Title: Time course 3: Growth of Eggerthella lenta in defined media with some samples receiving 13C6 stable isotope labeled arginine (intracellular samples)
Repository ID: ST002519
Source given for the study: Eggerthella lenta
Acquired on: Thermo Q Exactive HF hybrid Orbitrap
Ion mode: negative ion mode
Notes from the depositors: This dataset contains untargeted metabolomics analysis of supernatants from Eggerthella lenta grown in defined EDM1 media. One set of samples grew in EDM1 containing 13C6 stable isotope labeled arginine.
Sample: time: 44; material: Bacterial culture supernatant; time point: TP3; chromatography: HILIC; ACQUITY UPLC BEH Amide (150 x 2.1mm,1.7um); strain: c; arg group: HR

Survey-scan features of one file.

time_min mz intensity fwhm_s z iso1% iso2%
1.03 140.986 1.9e5 2 - - -
1.03 228.905 1.7e5 1 - - -
1.03 257.857 1.6e5 1 - - -
1.03 252.916 1.5e5 1 - - -
1.03 242.888 1.2e5 1 - - -
1.03 182.919 1.2e5 1 - - -
1.03 61.979 1.0e5 1 - - -
1.03 215.869 1.0e5 1 - - -
1.03 118.924 9.6e4 2 - - -
1.03 202.929 8.6e4 3 - - -
1.03 205.840 8.3e4 2 - - -
1.03 172.958 8.3e4 2 - - -
1.03 230.967 8.2e4 4 - - -
1.03 61.988 8.2e4 4 - - -
1.03 355.850 7.5e4 1 - - -
1.03 342.855 7.3e4 1 - - -
1.03 175.929 7.0e4 2 - - -
1.03 217.866 6.9e4 3 - - -
1.03 379.865 6.6e4 1 - - -
1.03 249.922 6.5e4 4 - - -
1.03 323.873 5.5e4 2 - - -
1.03 221.875 5.2e4 4 - - -
1.03 393.105 4.2e4 1 - - -
1.03 218.964 3.6e4 4 - - -
1.03 269.213 3.5e4 2 - - -
1.03 194.906 2.7e4 4 - - -
1.03 368.858 2.7e4 4 - - -
1.03 205.923 2.6e4 2 - - -
1.04 239.904 1.9e5 4 - - -
1.04 240.911 1.7e5 2 - - -
1.04 349.868 1.7e5 4 - - -
1.04 233.930 1.6e5 7 - - -
1.04 198.033 1.5e5 2 - - -
1.04 249.150 1.3e5 2 - - -
1.04 321.211 1.2e5 3 1 20 -
1.04 348.859 9.0e4 4 - - -
1.04 307.856 8.7e4 2 - - -
1.04 147.939 8.7e4 4 - - -
1.04 152.035 8.5e4 2 - - -
1.04 321.872 8.3e4 2 - - -
1.04 225.897 8.3e4 4 - - -
1.04 103.920 8.2e4 3 - - -
1.04 390.871 6.9e4 5 - - -
1.04 180.919 6.9e4 2 - - -
1.04 186.934 6.1e4 4 - - -
1.04 150.934 6.0e4 2 - - -
1.04 87.925 5.5e4 6 - - -
1.04 353.849 5.1e4 2 - - -
1.04 122.894 5.0e4 4 - - -
1.04 297.243 4.8e4 2 - - -
1.04 128.072 4.4e4 4 - - -
1.04 386.842 4.0e4 4 - - -
1.04 365.850 4.0e4 2 - - -
1.04 204.932 3.9e4 4 - - -
1.04 320.864 3.7e4 2 - - -
1.04 360.881 3.5e4 4 - - -
1.04 274.859 3.4e4 3 - - -
1.04 351.868 3.1e4 4 - - -
1.04 73.295 3.0e4 3 - - -
1.04 311.223 2.8e4 2 - - -
1.04 142.944 2.3e4 5 - - -
1.05 168.989 1.1e5 2 - - -
1.05 188.942 9.3e4 4 - - -
1.05 212.979 7.3e4 3 - - -
1.05 313.239 6.6e4 4 - - -
1.05 297.171 6.4e4 2 - - -
1.05 323.150 6.3e4 2 - - -
1.05 213.150 5.8e4 3 - - -
1.05 199.134 5.3e4 2 - - -
1.05 215.881 3.3e4 3 - - -
1.05 269.176 3.2e4 2 - - -
1.05 148.044 2.9e4 4 - - -
1.05 333.999 2.6e4 2 - - -
1.05 110.934 2.6e4 3 - - -
1.05 89.005 1.5e4 2 - - -
1.06 241.108 6.5e4 4 - - -
1.06 191.928 5.9e4 7 - - -
1.06 118.030 3.9e4 3 - - -
1.06 257.212 2.3e4 3 - - -
1.07 127.040 1.2e5 3 - - -
1.07 185.082 6.4e4 3 - - -
1.07 241.145 5.0e4 4 - - -
1.07 180.900 4.4e4 3 - - -
1.07 141.868 4.3e4 3 - - -
1.07 204.947 4.1e4 3 - - -
1.07 170.884 3.8e4 3 - - -
1.07 271.119 3.3e4 4 - - -
1.07 265.851 3.1e4 3 - - -
1.07 185.866 2.8e4 3 - - -
1.07 213.883 2.2e4 4 - - -
1.07 136.040 2.2e4 13 - - -
1.07 99.045 2.1e4 3 - - -
1.08 193.087 1.3e5 3 - - -
1.08 191.855 3.9e4 3 - - -
1.08 227.129 3.8e4 3 - - -
1.08 258.081 3.5e4 5 - - -
1.08 352.010 3.0e4 3 - - -
1.08 282.841 2.7e4 3 - - -
1.08 223.098 2.7e4 3 - - -
1.08 221.903 2.5e4 3 - - -
1.08 165.023 2.4e4 3 - - -
1.08 124.955 1.7e4 3 - - -
1.10 407.169 1.1e5 5 - - -
1.10 239.129 7.5e4 3 - - -
1.10 171.103 4.8e4 4 - - -
1.10 211.098 4.0e4 3 - - -
1.11 426.968 1.5e5 3 - - -
1.11 423.164 1.1e5 4 - - -
1.11 257.140 2.5e4 4 - - -
1.12 156.013 1.7e5 7 - - -
1.12 96.970 1.7e5 3 - - -
1.12 66.289 1.5e5 3 - - -
1.12 411.079 1.5e5 3 - - -
1.12 142.914 1.3e5 2 - - -
1.12 243.160 1.3e5 4 - - -
1.12 353.201 1.2e5 2 - - -
1.12 452.082 1.1e5 3 - - -
1.12 220.814 9.8e4 2 - - -
1.12 381.231 9.1e4 3 - - -
1.12 333.136 8.6e4 3 - - -
1.12 413.079 8.4e4 4 - - -
1.12 255.930 5.7e4 4 - - -
1.12 108.936 5.6e4 16 - - -
1.12 103.040 5.2e4 7 - - -
1.12 145.931 5.1e4 3 - - -
1.12 129.019 5.1e4 4 - - -
1.12 337.206 4.8e4 3 - - -
1.12 79.956 4.7e4 3 - - -
1.12 307.158 4.3e4 4 - - -
1.12 114.020 3.6e4 11 - - -
1.12 143.054 2.9e4 8 - - -
1.12 215.129 2.8e4 5 - - -
1.12 191.001 2.8e4 8 - - -
1.12 112.041 2.6e4 8 - - -
1.13 130.051 2.0e5 7 - - -
1.13 102.020 1.9e5 4 - - -
1.13 288.884 1.7e5 3 - - -
1.13 210.867 1.7e5 4 - - -
1.13 98.025 1.6e5 7 - - -
1.13 210.060 1.5e5 7 - - -
1.13 237.886 1.4e5 8 - - -
1.13 351.843 1.3e5 2 - - -
1.13 192.067 1.2e5 7 - - -
1.13 281.143 1.1e5 2 - - -
1.13 261.865 1.0e5 2 - - -
1.13 397.227 1.0e5 2 - - -
1.13 361.872 9.7e4 2 - - -
1.13 403.884 9.2e4 2 - - -
1.13 288.900 8.9e4 4 - - -
1.13 356.845 8.2e4 2 - - -
1.13 102.934 8.0e4 4 - - -
1.13 293.005 7.9e4 2 - - -
1.13 213.964 6.5e4 2 - - -
1.13 293.885 5.9e4 2 - - -
1.13 99.009 5.7e4 11 - - -
1.13 228.070 5.3e4 19 - - -
1.13 123.009 5.1e4 9 - - -
1.13 183.848 4.6e4 3 - - -
1.13 119.035 4.5e4 6 - - -
1.13 119.054 4.2e4 7 - - -
1.13 131.071 4.2e4 7 - - -
1.13 278.829 3.7e4 3 - - -
1.13 297.925 3.7e4 6 - - -
1.13 95.025 3.6e4 8 - - -
1.13 119.025 3.5e4 4 - - -
1.13 365.073 3.5e4 10 - - -
1.13 104.929 3.3e4 5 - - -
1.13 141.002 3.2e4 7 - - -
1.13 242.914 3.1e4 4 - - -
1.13 164.035 2.3e4 4 - - -
1.14 118.051 1.5e5 95 - - -
1.14 87.009 1.2e5 10 - - -
1.14 231.885 8.0e4 4 - - -
1.14 260.916 5.5e4 4 - - -
1.14 75.009 5.1e4 12 - - -
1.14 413.852 3.9e4 2 - - -
1.15 333.839 1.4e5 5 - - -
1.15 335.836 1.1e5 5 - - -
1.15 257.819 1.1e5 9 - - -
1.15 255.822 1.1e5 9 - - -
1.15 411.855 9.6e4 4 - - -
1.15 195.811 8.7e4 5 - - -
1.15 273.828 7.1e4 4 - - -
1.15 275.824 6.2e4 4 - - -
1.15 224.827 4.3e4 7 - - -
1.15 96.009 3.4e4 16 - - -
1.15 133.067 3.1e4 5 - - -
1.15 337.833 2.7e4 3 - - -
1.15 110.025 2.5e4 7 - - -
1.16 197.808 9.7e4 4 - - -
1.16 347.889 8.3e4 4 - - -
1.16 199.805 4.7e4 3 - - -
1.16 277.907 3.9e4 5 - - -
1.16 180.973 3.1e4 4 - - -
1.16 134.895 2.4e4 5 - - -
1.16 351.868 2.3e4 8 - - -
1.17 214.145 1.6e5 4 - - -
1.17 296.892 1.4e5 5 - - -
1.17 238.858 1.1e5 5 - - -
1.17 326.904 8.4e4 4 - - -
1.17 318.872 7.4e4 4 - - -
1.17 291.899 5.4e4 5 - - -
1.17 342.897 4.1e4 3 - - -
1.17 247.892 3.9e4 7 - - -
1.17 259.816 3.9e4 5 - - -
1.17 202.998 3.9e4 5 - - -
1.17 257.857 2.5e4 7 - - -
1.17 417.855 2.5e4 4 - - -
1.18 275.906 1.3e5 5 - - -
1.18 290.901 9.0e4 5 - - -
1.18 186.002 8.3e4 6 - - -
1.18 240.855 6.8e4 5 - - -
1.18 91.020 5.2e4 7 - - -
1.18 341.898 4.6e4 3 - - -
1.18 263.882 4.5e4 5 - - -
1.18 212.134 4.4e4 5 - - -
1.18 117.039 3.2e4 7 - - -
1.18 434.845 3.0e4 3 - - -
1.18 215.074 2.6e4 9 - - -
1.19 109.030 1.3e5 24 - - -
1.19 179.125 6.8e4 23 - - -
1.19 187.929 5.4e4 8 - - -
1.19 175.981 5.2e4 19 - - -
1.19 233.155 4.4e4 8 - - -
1.19 212.864 4.2e4 8 - - -
1.19 146.972 4.1e4 5 - - -
1.19 316.909 3.7e4 19 - - -
1.19 110.976 3.2e4 4 - - -
1.19 360.881 3.2e4 14 - - -
1.19 214.937 3.1e4 5 - - -
1.19 337.862 2.9e4 8 - - -
1.19 203.104 2.6e4 8 - - -
1.20 143.865 4.2e4 7 - - -
1.20 163.914 4.1e4 5 - - -
1.20 284.838 3.0e4 3 - - -
1.20 241.108 2.7e4 6 - - -
1.20 141.002 2.0e4 5 - - -
1.20 315.834 2.0e4 5 - - -
1.20 221.875 1.5e4 3 - - -
1.23 128.960 6.9e4 56 - - -
1.23 174.956 6.2e4 9 - - -
1.23 212.017 4.8e4 22 - - -
1.23 146.905 4.5e4 5 - - -
1.23 182.897 3.9e4 7 - - -
1.23 82.954 3.2e4 5 - - -
1.23 274.166 2.7e4 3 - - -
1.23 138.907 2.7e4 4 - - -
1.23 110.934 2.4e4 9 - - -
1.23 143.939 2.2e4 5 - - -
1.23 94.981 1.9e4 3 - - -
1.23 213.113 1.8e4 3 - - -
1.24 239.904 2.0e5 5 - - -
1.24 140.986 1.9e5 5 - - -
1.24 228.970 1.8e5 130 - - -
1.24 105.989 1.7e5 5 - - -
1.24 117.929 1.5e5 7 - - -
1.24 163.929 1.4e5 6 - - -
1.24 212.885 1.4e5 5 - - -
1.24 136.863 1.3e5 6 - - -
1.24 180.900 1.1e5 7 - - -
1.24 197.890 9.6e4 5 - - -
1.24 122.894 7.3e4 6 - - -
1.24 191.855 7.3e4 6 - - -
1.24 199.098 7.3e4 3 - - -
1.24 226.909 7.1e4 5 - - -
1.24 141.868 7.0e4 8 - - -
1.24 386.841 6.9e4 6 - - -
1.24 103.920 6.7e4 5 - - -
1.24 136.910 6.0e4 5 - - -
1.24 186.898 5.9e4 5 - - -
1.24 185.866 4.9e4 8 - - -
1.24 321.872 4.5e4 4 - - -
1.24 353.849 4.4e4 4 - - -
1.24 161.914 4.1e4 7 - - -
1.24 183.898 4.0e4 16 - - -
1.24 334.864 3.9e4 8 - - -
1.24 123.902 3.9e4 5 - - -
1.24 98.949 3.8e4 5 - - -
1.24 190.918 3.7e4 5 - - -
1.24 161.885 3.6e4 4 - - -
1.24 60.475 3.5e4 5 - - -
1.24 205.923 3.5e4 5 - - -
1.24 100.954 3.4e4 9 - - -
1.24 213.883 3.4e4 7 - - -
1.24 186.934 3.3e4 7 - - -
1.24 180.919 3.3e4 4 - - -
1.24 213.917 3.3e4 4 - - -
1.24 282.841 3.2e4 7 - - -
1.24 339.839 3.1e4 8 - - -
1.24 215.165 3.1e4 3 - - -
1.24 228.905 3.1e4 5 - - -
1.24 231.867 3.0e4 5 - - -
1.24 157.931 2.8e4 5 - - -
1.24 194.905 2.8e4 4 - - -
1.24 244.897 2.8e4 6 - - -
1.24 118.030 2.7e4 5 - - -
1.24 63.993 2.7e4 5 - - -
1.24 60.476 2.6e4 4 - - -
1.24 340.836 2.6e4 5 - - -
1.24 153.900 2.6e4 4 - - -
1.24 185.948 2.4e4 7 - - -
1.24 186.906 2.4e4 3 - - -
1.24 146.046 2.3e4 7 - - -
1.24 166.892 2.2e4 4 - - -
1.24 235.909 2.2e4 4 - - -
1.24 145.931 2.2e4 7 - - -
1.24 190.889 2.1e4 4 - - -
1.24 165.929 2.0e4 5 - - -
1.24 368.858 1.7e4 4 - - -
1.24 206.922 1.7e4 5 - - -
1.24 113.024 1.6e4 3 - - -
1.24 309.860 1.5e4 3 - - -
1.25 349.867 1.2e5 6 1 17 -
1.25 240.902 1.0e5 5 - - -
1.25 61.979 8.4e4 5 - - -
1.25 170.884 7.8e4 6 - - -
1.25 96.970 7.6e4 9 - - -
1.25 366.857 7.4e4 5 - - -
1.25 159.887 6.8e4 5 - - -
1.25 165.022 6.3e4 7 - - -
1.25 203.937 5.5e4 6 - - -
1.25 143.071 4.4e4 3 - - -
1.25 118.927 4.1e4 5 - - -
1.25 227.129 3.3e4 3 - - -
1.25 141.031 3.2e4 16 - - -
1.25 199.887 2.8e4 5 - - -
1.25 212.063 2.6e4 5 - - -
1.25 335.862 2.6e4 5 - - -
1.25 149.913 2.6e4 5 - - -
1.25 99.045 2.5e4 4 - - -
1.25 202.929 2.5e4 6 - - -
1.25 221.903 2.4e4 7 - - -
1.25 124.891 2.4e4 4 - - -
1.25 225.898 2.4e4 7 - - -
1.25 138.860 2.4e4 5 - - -
1.25 204.932 2.3e4 3 - - -
1.25 222.914 2.1e4 4 - - -
1.25 364.875 2.1e4 6 - - -
1.25 193.911 2.1e4 4 - - -
1.25 327.180 2.0e4 6 - - -
1.25 126.056 2.0e4 3 - - -
1.25 238.916 1.5e4 4 - - -
1.26 185.082 1.7e5 3 - - -
1.26 159.103 1.6e5 3 - - -
1.26 173.118 1.1e5 3 - - -
1.26 211.098 1.0e5 3 - - -
1.26 187.134 8.6e4 5 - - -
1.26 257.176 5.3e4 5 - - -
1.26 171.103 3.3e4 3 - - -
1.26 98.907 2.9e4 7 - - -
1.26 122.033 2.6e4 4 - - -
1.26 200.129 2.5e4 5 - - -
1.26 157.087 2.4e4 5 - - -
1.26 119.017 1.8e4 3 - - -
1.26 110.025 1.4e4 5 - - -
1.27 85.030 1.4e5 2 - - -
1.27 65.015 2.3e4 4 - - -
1.28 213.964 5.6e4 3 - - -
1.28 207.931 4.1e4 9 - - -
1.28 114.056 3.6e4 10 - - -
1.28 148.044 3.5e4 5 - - -
1.28 237.903 2.9e4 7 - - -
1.28 214.081 2.0e4 18 - - -
1.29 270.208 6.6e4 3 - - -
1.29 297.925 5.3e4 12 - - -
1.29 101.024 4.0e4 17 - - -
1.29 255.929 3.1e4 9 - - -
1.29 434.845 3.0e4 8 - - -
1.30 145.087 1.6e5 2 - - -
1.30 297.153 1.3e5 5 - - -
1.30 227.093 5.7e4 4 - - -
1.30 404.846 3.4e4 10 - - -
1.31 212.021 2.6e4 5 - - -
1.32 335.836 9.7e4 9 - - -
1.32 290.900 9.2e4 7 - - -
1.32 157.051 6.9e4 5 - - -
1.32 347.889 6.2e4 5 - - -
1.32 260.916 6.0e4 6 - - -
1.32 342.897 4.4e4 6 - - -
1.32 351.844 4.2e4 5 - - -
1.32 98.939 4.2e4 6 - - -
1.32 438.874 4.2e4 5 - - -
1.32 413.852 3.4e4 6 - - -
1.32 361.872 3.2e4 6 - - -
1.32 303.914 2.8e4 8 - - -
1.32 489.871 2.7e4 5 - - -
1.32 232.764 2.6e4 17 - - -
1.34 264.935 2.0e5 3 - - -
1.34 398.887 1.9e5 3 - - -
1.34 241.914 1.7e5 7 - - -
1.34 401.885 1.7e5 3 - - -
1.34 356.169 1.6e5 4 - - -
1.34 318.871 1.6e5 5 - - -
1.34 154.974 1.5e5 3 - - -
1.34 403.884 1.0e5 2 - - -
1.34 115.040 9.0e4 7 - - -
1.34 240.855 8.5e4 8 - - -
1.34 180.973 8.3e4 6 - - -
1.34 152.978 7.9e4 5 - - -
1.34 417.855 7.3e4 7 - - -
